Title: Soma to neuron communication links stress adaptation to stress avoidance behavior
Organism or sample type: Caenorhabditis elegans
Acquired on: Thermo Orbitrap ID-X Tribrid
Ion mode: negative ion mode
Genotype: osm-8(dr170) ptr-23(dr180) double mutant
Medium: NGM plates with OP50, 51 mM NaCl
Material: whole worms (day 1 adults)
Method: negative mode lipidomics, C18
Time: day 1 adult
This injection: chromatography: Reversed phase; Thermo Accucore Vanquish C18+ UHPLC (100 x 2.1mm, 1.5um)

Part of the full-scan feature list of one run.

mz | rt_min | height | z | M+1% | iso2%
505.2291 | 1.19 | 1.0e5 | - | - | -
331.1914 | 1.19 | 1.0e5 | - | - | -
325.1288 | 1.19 | 1.0e5 | - | - | -
441.3220 | 1.19 | 1.0e5 | - | - | -
369.2644 | 1.19 | 1.0e5 | - | - | -
441.2128 | 1.19 | 1.0e5 | - | - | -
417.2491 | 1.19 | 1.0e5 | - | - | -
539.2709 | 1.19 | 9.8e4 | - | - | -
401.2906 | 1.19 | 9.6e4 | - | - | -
353.2695 | 1.19 | 9.6e4 | - | - | -
369.2279 | 1.19 | 9.5e4 | - | - | -
287.2228 | 1.19 | 9.5e4 | - | - | -
509.2602 | 1.19 | 9.5e4 | - | - | -
333.2282 | 1.19 | 9.4e4 | - | - | -
533.2964 | 1.19 | 8.9e4 | - | - | -
264.1685 | 1.19 | 8.9e4 | - | - | -
494.2884 | 1.19 | 8.9e4 | - | - | -
397.2229 | 1.19 | 8.8e4 | - | - | -
383.2072 | 1.19 | 8.7e4 | - | - | -
393.2127 | 1.19 | 8.7e4 | - | - | -
318.1477 | 1.19 | 8.7e4 | - | - | -
457.2072 | 1.19 | 8.7e4 | - | - | -
591.3022 | 1.19 | 8.5e4 | - | - | -
471.2596 | 1.19 | 8.5e4 | - | - | -
355.1396 | 1.19 | 8.4e4 | - | - | -
447.2597 | 1.19 | 8.3e4 | - | - | -
517.3016 | 1.19 | 7.7e4 | - | - | -
355.2124 | 1.19 | 7.6e4 | - | - | -
454.1927 | 1.19 | 7.6e4 | - | - | -
501.2337 | 1.19 | 7.5e4 | - | - | -
515.2856 | 1.19 | 7.4e4 | - | - | -
605.3177 | 1.19 | 7.0e4 | - | - | -
537.2553 | 1.19 | 6.5e4 | - | - | -
559.2760 | 1.19 | 6.5e4 | - | - | -
517.2287 | 1.19 | 6.4e4 | - | - | -
509.0279 | 1.19 | 6.3e4 | - | - | -
479.2496 | 1.19 | 6.3e4 | - | - | -
527.2710 | 1.19 | 6.3e4 | - | - | -
301.0928 | 1.19 | 6.2e4 | - | - | -
395.3162 | 1.19 | 6.1e4 | - | - | -
